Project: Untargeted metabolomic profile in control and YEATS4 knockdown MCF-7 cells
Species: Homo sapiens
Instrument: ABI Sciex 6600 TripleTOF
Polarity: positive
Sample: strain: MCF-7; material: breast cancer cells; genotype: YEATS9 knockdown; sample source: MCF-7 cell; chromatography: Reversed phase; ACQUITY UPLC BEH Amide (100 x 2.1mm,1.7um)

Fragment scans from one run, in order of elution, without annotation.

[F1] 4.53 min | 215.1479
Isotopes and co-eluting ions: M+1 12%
#Product m/z  I(rel)
70.0666  100
72.0843  3
98.9774  11
112.9266  3
154.9348  9

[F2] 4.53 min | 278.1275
#Product m/z  I(rel)
56.0502  40
70.0677  100
71.9531  40
74.0665  40
78.9909  40
98.9830  60
104.0562  60
122.0650  40
130.0497  40
147.0845  40

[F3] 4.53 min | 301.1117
#Product m/z  I(rel)
56.9661  43
72.9615  26
86.0961  26
98.9760  67
123.0576  98
124.0465  26
130.9359  26
153.0305  26
170.0525  100
215.9647  26

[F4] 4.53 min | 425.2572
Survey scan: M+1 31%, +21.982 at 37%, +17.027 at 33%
#Product m/z  I(rel)
70.0666  18
72.0866  18
96.9965  18
98.9746  18
132.1044  37
136.1210  18
140.0380  18
213.1281  100
241.0031  37
384.1433  37

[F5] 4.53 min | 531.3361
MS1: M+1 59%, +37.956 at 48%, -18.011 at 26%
#Product m/z  I(rel)
53.9883  25
70.0971  25
84.9511  25
86.0987  25
101.0731  25
105.0045  50
114.8779  25
123.0109  25
471.0749  50
490.0394  100

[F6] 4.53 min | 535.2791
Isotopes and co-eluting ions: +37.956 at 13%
#Product m/z  I(rel)
86.0987  50
200.1458  50
228.1350  50
256.9834  50
303.1351  75
340.2254  50
354.9471  50
388.2224  100
416.2060  75
535.2770  50

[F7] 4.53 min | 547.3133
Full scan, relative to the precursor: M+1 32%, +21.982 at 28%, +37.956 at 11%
#Product m/z  I(rel)
70.0677  25
113.1103  25
126.8435  25
212.1137  50
254.1570  50
283.1900  100
311.1867  100
354.2273  50
382.2341  75
465.1517  50

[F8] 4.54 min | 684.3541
#Product m/z  I(rel)
86.0961  20
120.0795  13
221.0857  13
259.1213  26
277.1259  33
295.1408  26
355.0901  26
362.2202  20
390.2187  100
429.1062  33

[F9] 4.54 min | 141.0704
#Product m/z  I(rel)
42.0332  5
54.9863  10
55.9902  5
58.9626  5
69.0480  5
81.0501  100
82.0553  5
95.0629  53
99.9825  12
123.0576  21

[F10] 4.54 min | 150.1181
#Product m/z  I(rel)
44.9806  5
56.0502  67
61.0122  100
70.0666  5
74.0253  8
84.0455  5
87.0271  8
102.0560  2

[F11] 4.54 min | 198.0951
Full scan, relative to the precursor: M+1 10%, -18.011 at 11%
#Product m/z  I(rel)
54.9853  8
56.0502  4
61.0122  4
71.9519  2
96.0575  35
97.0006  3
98.9774  100
110.0729  3
138.0726  31

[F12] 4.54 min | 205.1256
#Product m/z  I(rel)
72.0819  65
98.9802  24
117.0587  10
118.0690  100
130.0689  8
132.0850  15
142.0693  10
143.0795  12
144.0882  23
146.0636  66
